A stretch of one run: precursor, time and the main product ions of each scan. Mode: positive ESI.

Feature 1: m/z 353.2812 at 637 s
          mz     Height %
     75.0271           23
     84.0898           20
     93.0347           23
     97.1041           25
    295.2818           18
    331.2980          100
    332.8896           25
    340.8810           32
    349.3036           21
    353.2795           38

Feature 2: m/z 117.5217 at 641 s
          mz     Height %
     94.9408          100

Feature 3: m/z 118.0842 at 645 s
          mz     Height %
     76.9280            4
     94.9421            4
    116.0736            3
    118.0846          100

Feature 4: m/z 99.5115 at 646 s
          mz     Height %
     88.0230           26
     97.0096          100
     97.0374           49

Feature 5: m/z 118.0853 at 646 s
          mz     Height %
     76.9296           11
    118.0854          100

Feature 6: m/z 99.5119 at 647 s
          mz     Height %
     97.0094          100
     97.0296           40

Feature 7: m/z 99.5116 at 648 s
          mz     Height %
     87.9907           39
     88.0043           39
     90.5088           34
     97.0107          100
     99.5096           80

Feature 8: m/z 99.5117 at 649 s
          mz     Height %
     81.8896           24
     88.0052           88
     88.0217           58
     97.0091          100

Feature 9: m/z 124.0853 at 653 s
          mz     Height %
     74.9384            2
     83.0621            1
     84.0395            1
     88.0215            2
    118.0406            2
    122.0823            1
    124.0853          100

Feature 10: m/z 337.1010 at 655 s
          mz     Height %
    252.8449            9
    266.8564            9
    274.8833           12
    278.1060           12
    311.8487            7
    312.9894           14
    320.8282            6
    331.8878           11
    335.2272           11
    337.1054          100

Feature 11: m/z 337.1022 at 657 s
          mz     Height %
    141.1265           11
    190.9074            7
    194.9219            6
    276.8758            9
    282.8339            8
    282.9051            9
    290.8889            8
    306.8728            8
    330.8888            7
    337.1023          100

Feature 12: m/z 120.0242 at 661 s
          mz     Height %
     96.9984           42
    105.0159           67
    109.0130           71
    115.9647           38
    116.9693           35
    117.9572           56
    118.0211          100

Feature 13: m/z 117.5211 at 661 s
          mz     Height %
    112.9524          100

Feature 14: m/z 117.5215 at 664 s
          mz     Height %
     76.9365          100
     94.9417           73
    106.0130           64

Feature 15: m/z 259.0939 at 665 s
          mz     Height %
    169.9456           10
    185.0951           11
    189.0919            9
    201.0534            8
    213.0926           10
    217.0490           31
    229.0500           15
    235.8858           14
    244.0723           13
    259.0974          100

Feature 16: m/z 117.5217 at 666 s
          mz     Height %
     74.9344          100
     76.9318           94
     94.9397           58

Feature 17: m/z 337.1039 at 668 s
          mz     Height %
    180.8679           12
    196.8397            9
    274.8994           14
    288.8649            8
    291.9940           12
    297.3240           10
    313.8676           14
    331.8842            9
    335.2204           15
    337.1014          100

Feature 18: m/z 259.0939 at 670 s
          mz     Height %
    187.0857           10
    201.0547            8
    217.0496           13
    227.0656           23
    229.0470           17
    234.8976           11
    235.8948           23
    243.0676           34
    253.9053           14
    259.0908          100

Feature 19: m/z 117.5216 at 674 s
          mz     Height %
    103.9380           84
    114.0503          100

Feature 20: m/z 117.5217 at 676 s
          mz     Height %
     94.9413          100

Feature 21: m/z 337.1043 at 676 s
          mz     Height %
    213.9363            9
    251.8893            9
    281.1148            8
    288.8931            8
    290.8484            8
    306.8699            9
    316.0324           11
    317.1078           10
    324.3708            9
    337.1031          100

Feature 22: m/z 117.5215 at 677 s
          mz     Height %
     94.9387          100

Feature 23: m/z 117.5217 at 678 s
          mz     Height %
     76.9266           55
     94.9412           42
    105.0197          100
    112.9439           70

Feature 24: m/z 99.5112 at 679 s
          mz     Height %
     88.0024           54
     96.0071           19
     97.0087          100
     97.9967           26

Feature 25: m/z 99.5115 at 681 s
          mz     Height %
     88.0042           32
     90.0747           16
     93.0006           17
     97.0078          100

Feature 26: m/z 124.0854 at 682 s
          mz     Height %
    115.9626            3
    119.8404            1
    124.0849          100

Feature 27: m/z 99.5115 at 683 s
          mz     Height %
     84.9982           33
     89.0042           20
     97.0083          100
     98.0069           56

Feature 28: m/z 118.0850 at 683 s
          mz     Height %
     76.9215            4
     76.9304            6
     92.9472            3
     98.9653            4
    107.0205            5
    118.0848          100

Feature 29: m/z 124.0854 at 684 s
          mz     Height %
     82.0625            2
     84.0544            3
     84.9425            3
    124.0858          100

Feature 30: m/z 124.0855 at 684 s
          mz     Height %
     74.9368            1
     83.0594            1
    115.9692            2
    116.9723            2
    124.0855          100

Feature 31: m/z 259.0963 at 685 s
          mz     Height %
    161.0598            9
    177.0534           12
    189.0534           29
    217.0520           13
    217.0811           26
    229.0525           12
    234.9427           11
    243.0642           21
    253.8998           26
    259.0979          100

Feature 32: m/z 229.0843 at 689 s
          mz     Height %
    152.0583            9
    163.9579            7
    168.0528            7
    175.0372            7
    181.9731           18
    187.0374           19
    199.0389            7
    205.9424           15
    214.0607           16
    229.0868          100

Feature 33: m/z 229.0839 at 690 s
          mz     Height %
    106.0593           10
    145.9529           14
    159.0261            9
    163.9602           13
    169.0641            9
    175.0417            8
    177.9557           10
    213.0502           12
    214.0618            9
    229.0872          100

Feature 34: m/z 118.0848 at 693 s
          mz     Height %
     76.9324            8
    118.0852          100

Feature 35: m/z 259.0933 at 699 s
          mz     Height %
    163.0548            7
    164.0789            9
    189.1101            9
    201.0948            9
    217.0476           20
    234.8957           12
    235.8961           13
    243.0750           10
    244.0474            9
    259.0937          100

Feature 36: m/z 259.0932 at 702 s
          mz     Height %
    138.1380           14
    189.0676           18
    202.0293           16
    205.0424           16
    217.0473           19
    229.0461           27
    231.0962           11
    244.0815           14
    252.9455           18
    259.0944          100

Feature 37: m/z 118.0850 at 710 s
          mz     Height %
     76.9314           10
     85.0390            4
     92.9642            6
     94.9403            5
    100.0473            7
    111.9490            5
    115.9620            4
    118.0836          100

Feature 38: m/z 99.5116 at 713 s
          mz     Height %
     86.9694           44
     88.0023          100
     97.0091           73

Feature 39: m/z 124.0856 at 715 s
          mz     Height %
     83.0591            2
     97.9671            2
    107.0598            1
    107.0947            1
    115.9594            2
    116.9801            1
    120.1344            2
    124.0857          100

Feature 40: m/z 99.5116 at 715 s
          mz     Height %
     97.0066           38
     98.0046           15
     99.5105          100

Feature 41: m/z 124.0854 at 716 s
          mz     Height %
     84.0430            1
     84.0801            1
    115.9598            1
    124.0856          100

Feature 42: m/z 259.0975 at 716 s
          mz     Height %
     90.9748            8
    217.8790           13
    218.0461            9
    229.0498            9
    231.9021            9
    242.1412            9
    243.0435            9
    244.0677            8
    253.9066            8
    259.0973          100

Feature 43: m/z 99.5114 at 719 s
          mz     Height %
     88.0011           59
     97.0072          100

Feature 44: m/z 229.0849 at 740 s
          mz     Height %
    128.9590            8
    132.9584            7
    155.0779            8
    163.9632           17
    175.0369           19
    184.8878           18
    190.8957            7
    213.0607           16
    214.0573            8
    229.0811          100

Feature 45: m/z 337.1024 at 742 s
          mz     Height %
    208.8730           12
    229.0779           13
    279.8593           11
    289.9800           10
    295.7430           11
    298.8768           10
    311.8899           11
    317.2979           10
    324.8762           10
    337.1021          100

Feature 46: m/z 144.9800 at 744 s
          mz     Height %
     92.9459            7
    116.9676           30
    117.9612            7
    117.9800           14
    118.9615            4
    121.9644           94
    123.9617           22
    126.0177            7
    144.9797          100

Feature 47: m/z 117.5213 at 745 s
          mz     Height %
    115.9618          100

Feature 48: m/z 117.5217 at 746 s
          mz     Height %
    116.1071           22
    116.9694          100
    117.0727           29
    117.9579           41

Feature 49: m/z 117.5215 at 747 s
          mz     Height %
     76.9323          100
     92.9473           59
     94.9406           33

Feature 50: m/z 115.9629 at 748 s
          mz     Height %
     74.9357           29
    115.9636          100

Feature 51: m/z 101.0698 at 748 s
          mz     Height %
     97.0084            4
     98.0074            9
    101.0700          100

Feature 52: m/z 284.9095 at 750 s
          mz     Height %
    220.8627           24
    229.8927           17
    230.8695           14
    233.8983           36
    235.8915           21
    238.8769           36
    243.8855           37
    251.9106           17
    261.8921          100
    279.9018           65

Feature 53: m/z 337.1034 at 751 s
          mz     Height %
     82.9431           82
     90.9814          100
    118.8712           56
    167.9181           74
    252.9697           65
    254.8248           68
    270.8530           65
    282.2784           47
    293.1723           56
    298.8850           91

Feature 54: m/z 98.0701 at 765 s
          mz     Height %
     97.0075           58
     97.0758           79
     98.0685          100
     98.3176           14

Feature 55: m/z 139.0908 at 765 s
          mz     Height %
     80.9500           23
     98.0730           38
     99.0920           45
    126.9650           29
    136.0570           34
    139.0900          100

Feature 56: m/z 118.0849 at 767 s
          mz     Height %
     74.9360            4
     76.9339           12
    112.9547            6
    118.0851          100

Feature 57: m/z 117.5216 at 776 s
          mz     Height %
     74.9348          100

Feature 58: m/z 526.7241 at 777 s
          mz     Height %
    137.1336           15
    184.8909           35
    190.9001          100
    208.9064           34
    287.1619           13
    414.8873           10
    458.6962           10
    482.2373           12
    482.3190           17
    523.5930           12

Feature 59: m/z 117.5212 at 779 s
          mz     Height %
     76.9340           79
     94.9411           52
    102.9516           45
    103.9561          100

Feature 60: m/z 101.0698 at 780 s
          mz     Height %
     98.0070            2
    101.0696          100

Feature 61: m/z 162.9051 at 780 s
          mz     Height %
     81.0338           79
     82.0635           97
    119.9777           90
    122.0610           90
    122.0781           76
    136.9819           76
    140.0822          100
    140.9722           62
    145.9615           83
    148.0843           83

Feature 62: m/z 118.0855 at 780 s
          mz     Height %
    116.9710           25
    117.0696            9
    117.9571           17
    117.9771           11
    118.0842          100
    118.1490            3

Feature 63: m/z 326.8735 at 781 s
          mz     Height %
    158.9648           28
    217.8849           19
    220.8711           24
    228.8860           25
    243.8777           19
    251.9080           41
    261.8936          100
    262.8921           20
    279.9016           67
    325.1707           25

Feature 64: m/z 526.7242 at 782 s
          mz     Height %
    138.9254            8
    190.9012          100
    191.9050           14
    194.0785            8
    208.9115           24
    216.9225           11
    249.1407           10
    340.7757           21
    524.2819            8
    524.3723           10

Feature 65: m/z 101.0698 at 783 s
          mz     Height %
     97.0131            2
     98.0045            3
    101.0699          100

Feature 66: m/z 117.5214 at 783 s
          mz     Height %
     94.9418          100
     96.9506           56
    115.9605           46

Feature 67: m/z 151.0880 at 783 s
          mz     Height %
    107.0612           46
    112.0191           42
    121.0651           21
    123.0967           76
    124.0840           37
    151.0857          100

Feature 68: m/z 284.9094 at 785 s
          mz     Height %
    116.9732           17
    222.8613           19
    228.8974           33
    238.8808           21
    253.9066           17
    256.8888           22
    261.8945          100
    263.8852           21
    279.9057           55
    283.2207           16

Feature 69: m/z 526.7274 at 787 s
          mz     Height %
    143.1138            8
    190.9016          100
    191.9015            6
    192.9017           10
    208.9094           25
    284.7976            8
    371.8811            7
    440.9844            7
    523.6044            9
    524.5970            7

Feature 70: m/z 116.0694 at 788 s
          mz     Height %
     74.9392           10
     88.0485            5
     92.9461           16
    104.9526            3
    116.0700          100

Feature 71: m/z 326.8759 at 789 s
          mz     Height %
    115.9632           23
    158.9620           46
    217.1346           19
    233.9045           17
    251.9090           23
    261.8911          100
    262.8932           30
    263.8847           19
    279.9062           26
    286.9056           18

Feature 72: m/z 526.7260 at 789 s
          mz     Height %
    188.9054           12
    189.0352           10
    190.8988          100
    191.8994           10
    208.9096           22
    243.0257           11
    330.9261           10
    343.7979           10
    380.0552           10
    482.7603           10

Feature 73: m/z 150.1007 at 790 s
          mz     Height %
     80.9457            9
    107.9666            6
    108.0799            8
    109.0624            8
    110.0712           12
    114.0912            9
    121.0816            9
    133.0749            9
    134.0686            8
    150.1013          100

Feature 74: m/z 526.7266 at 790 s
          mz     Height %
    190.9003          100
    191.9015           63
    208.9149           15
    242.8530            9
    287.0036            8
    290.0915           11
    358.8198           15
    483.0623           11
    505.3557            8
    525.0536           10

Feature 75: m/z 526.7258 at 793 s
          mz     Height %
    176.9753           12
    190.0528           13
    190.8994          100
    191.9007           19
    208.9059           38
    212.9027           12
    317.3198           11
    324.8051           16
    377.2316           11
    523.6098           13

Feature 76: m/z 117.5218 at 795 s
          mz     Height %
     76.0380           86
     92.9457          100
     99.9485           82

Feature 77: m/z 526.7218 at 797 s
          mz     Height %
     95.0856            8
    190.8660           10
    190.9016          100
    191.9011           21
    207.9118            9
    208.9089           30
    232.9592           15
    240.2371            9
    340.7687            7
    358.8046           11

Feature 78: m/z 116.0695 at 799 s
          mz     Height %
     74.9351           13
     92.9491           13
    116.0676          100

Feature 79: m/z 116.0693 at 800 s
          mz     Height %
     74.9350            5
     92.9494           13
     98.0251            9
    116.0709          100

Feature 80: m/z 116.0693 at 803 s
          mz     Height %
     74.9345            7
    116.0689          100

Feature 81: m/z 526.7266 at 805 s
          mz     Height %
    158.9658           20
    190.8997          100
    190.9803           15
    191.8972           62
    208.9128           39
    226.9461           18
    277.1140           12
    394.9385           18
    470.2581           17
    523.6060           18

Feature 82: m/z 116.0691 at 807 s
          mz     Height %
     74.9349           21
    104.9562            9
    116.0697          100

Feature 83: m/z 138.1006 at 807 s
          mz     Height %
     95.0588           10
     98.0993           10
    110.0694            7
    121.0567            7
    122.0672            4
    123.0681           11
    138.1013          100

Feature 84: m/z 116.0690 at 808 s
          mz     Height %
     74.9351            8
     85.0278            5
     92.9443           19
     94.9427            7
    116.0694          100

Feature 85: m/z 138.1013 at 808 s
          mz     Height %
     98.0607            5
     99.0889            6
    113.0713            5
    115.9484            7
    115.9598            7
    116.9707           15
    118.9734            6
    119.0136            6
    123.0420            7
    138.0993          100

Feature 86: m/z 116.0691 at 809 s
          mz     Height %
     74.9356           18
     85.0393            7
     92.9463           16
    110.9561            6
    116.0711          100

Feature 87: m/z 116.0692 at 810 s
          mz     Height %
     74.9378            4
     75.0543            6
     92.9473            7
    112.9549            5
    116.0700          100

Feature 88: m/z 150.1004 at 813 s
          mz     Height %
     80.9480           12
    108.0019            9
    108.0624            8
    116.9710            6
    127.0574            6
    134.0455            8
    134.0845           11
    150.1007          100

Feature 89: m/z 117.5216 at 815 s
          mz     Height %
    116.9711          100
    117.0491            9
    117.0732           25
    117.9596           23

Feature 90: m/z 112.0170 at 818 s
          mz     Height %
     88.0045           27
     88.9996            5
     97.0078          100
     98.0065           15
    100.0135           11
    106.0128           66
    107.0125           30
    108.0104            7
    109.0189           28
    110.0135           16

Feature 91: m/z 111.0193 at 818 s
          mz     Height %
     82.0516            4
     88.0061           37
     89.0007           13
     93.0689            6
     97.0082          100
     98.0036            9
    100.0146           27
    106.0134           82
    109.0143           15
    111.0187           16

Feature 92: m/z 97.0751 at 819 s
          mz     Height %
     97.0752          100

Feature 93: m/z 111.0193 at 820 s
          mz     Height %
     88.0031           26
     89.0028            5
     97.0084          100
     97.1154            5
     98.0075            9
    106.0124           40
    107.0115            8
    108.1470            5
    109.0177           27
    111.0191           15

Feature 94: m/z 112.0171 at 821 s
          mz     Height %
     80.0497           10
     88.0040           19
     97.0080          100
     98.0050           20
    100.0107           13
    106.0146           29
    107.0129           14
    109.0016           13
    109.0200           40
    110.0144           32

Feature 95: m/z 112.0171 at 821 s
          mz     Height %
     88.0036           24
     97.0085          100
     98.0068           18
    100.0106           10
    101.0123            9
    106.0134           44
    107.0090           10
    109.0138            8
    110.0170            6
    112.0142            4

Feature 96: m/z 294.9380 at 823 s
          mz     Height %
     90.9772           32
    115.9629           14
    158.9623          100
    159.9643           11
    176.9844           14
    212.1056           14
    226.9552           26
    231.0913           17
    241.0748           13
    293.1686           14

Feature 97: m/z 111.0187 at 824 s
          mz     Height %
     78.9985           13
     88.0016           28
     89.0011           16
     90.1228           15
     96.9715           15
     97.0079          100
    106.0133           60
    107.0144           11
    109.0183           74
    111.0182           82

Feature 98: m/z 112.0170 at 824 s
          mz     Height %
     88.0027           12
     97.0088          100
     97.1121            5
     98.0073           10
    100.0122            4
    101.0122            5
    101.9908            5
    106.0137           37
    107.0101           13
    109.0197           15

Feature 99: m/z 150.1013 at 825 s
          mz     Height %
     80.9462           16
     83.0599           10
    104.9834            6
    108.0659            7
    110.0599            7
    132.0918            9
    133.0771           12
    135.0450           11
    137.0052            8
    150.1009          100

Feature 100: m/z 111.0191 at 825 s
          mz     Height %
     87.9303           13
     88.0035           60
     89.0023           25
     97.0079          100
     98.0070           47
    106.0135           53
    107.0125           40
    109.0170           20
    109.0572           12
    111.0217           26

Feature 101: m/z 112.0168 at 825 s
          mz     Height %
     88.0032           32
     89.0012           23
     97.0086          100
     97.0583           16
     98.0057           86
     99.0033           20
    101.0089           20
    106.0138           97
    108.0156           12
    109.0194           42

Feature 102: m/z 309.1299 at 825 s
          mz     Height %
     82.9422           14
     87.0455           12
     90.9783           15
    138.9056           12
    175.0315           16
    175.0524           18
    219.0708           11
    265.0302           12
    268.1716           14
    309.1294          100

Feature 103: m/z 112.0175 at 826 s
          mz     Height %
     88.0043           40
     96.0673            7
     97.0088          100
     98.0072           38
    100.0107           11
    101.0120            9
    106.0151           27
    107.0109           25
    109.0185           19
    110.0126            8

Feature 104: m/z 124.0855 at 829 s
          mz     Height %
     83.0598            2
    124.0855          100

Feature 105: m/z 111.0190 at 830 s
          mz     Height %
     78.9979           10
     88.0035           39
     97.0093          100
     98.0049           31
    100.0121           11
    101.0101           10
    106.0129           84
    107.0139           11
    109.0178           36
    109.0673            8

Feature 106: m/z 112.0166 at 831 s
          mz     Height %
     88.0030           74
     89.0006           47
     97.0091           95
     98.0059           84
     99.0061           14
    100.0155           15
    106.0137          100
    107.0143           15
    109.0190           46
    110.0131           14

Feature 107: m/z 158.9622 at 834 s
          mz     Height %
     90.9754          100
    118.9582            5
    131.0929            7
    132.0350            5
    134.0661            5
    143.0570            5
    158.9634           32

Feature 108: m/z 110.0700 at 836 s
          mz     Height %
     88.0041            4
     89.0007            9
     97.0077           30
     98.0115            9
    100.0146            6
    105.9893            3
    106.0124            5
    108.0311            5
    110.0704          100

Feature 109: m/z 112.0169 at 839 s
          mz     Height %
     87.9832           10
     88.0018           10
     89.0001           26
     97.0092          100
     98.0058           62
    100.0130           27
    102.9199           11
    106.0138           77
    107.0109           54
    109.0205           19

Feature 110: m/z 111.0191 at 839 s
          mz     Height %
     88.0048           28
     88.9991            9
     93.0425            9
     97.0083          100
     98.0041           14
    100.0142            9
    106.0140           48
    107.0140           13
    109.0185           33
    111.0218           17

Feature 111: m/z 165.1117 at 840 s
          mz     Height %
     80.9435           13
     83.0575            6
    122.0576            8
    123.0868           12
    124.0856           37
    125.0811           11
    131.0650            7
    136.0526            8
    147.0791           12
    165.1093          100

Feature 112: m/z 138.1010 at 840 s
          mz     Height %
     97.0705            8
    112.0907            9
    116.9690            5
    119.0582            9
    122.0925            6
    126.9698           10
    138.1006          100

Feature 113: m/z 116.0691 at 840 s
          mz     Height %
     74.9368            8
     85.0322            7
     86.9108            5
     87.8803            8
    116.0701          100

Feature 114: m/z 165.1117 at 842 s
          mz     Height %
     83.0609            7
    107.8600            7
    120.0783            7
    124.0267            7
    124.0859           21
    137.1021            7
    145.9753            7
    147.0904           11
    148.0006            6
    165.1136          100

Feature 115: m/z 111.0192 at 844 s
          mz     Height %
     88.0031           53
     96.9812           12
     97.0105           47
     98.0068           21
    105.8564           11
    106.0119          100
    109.0153           39
    111.0169           10

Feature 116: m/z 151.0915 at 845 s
          mz     Height %
     82.9427          100
     98.0590           30
    109.0673           26
    111.0891           32
    124.0851           76
    125.0792           25
    133.0739           28
    134.0720           29
    151.0881           95

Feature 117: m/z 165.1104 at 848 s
          mz     Height %
     83.0578            6
    124.0829           12
    132.0651            7
    137.0656            7
    148.0202            8
    148.0840           15
    148.8595            5
    149.0773            5
    150.0643            7
    165.1118          100

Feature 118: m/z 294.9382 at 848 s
          mz     Height %
     90.9754          100
    158.0176           12
    158.9630           47
    189.9874            9
    226.9471           47
    229.9604           12
    234.1171           17
    249.0148           10
    256.0976           11
    270.9800           11

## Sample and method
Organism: Citrus sinensis
MS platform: maXis 4G
Preparation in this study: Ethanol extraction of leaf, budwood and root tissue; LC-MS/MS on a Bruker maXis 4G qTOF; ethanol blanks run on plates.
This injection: setting: orchard grove; strain: Parson Brown scion; disease rating: 2.5; health: Survivor; extract: ethanol; material: Budwood; genotype: rootstock Sour Orange
Title: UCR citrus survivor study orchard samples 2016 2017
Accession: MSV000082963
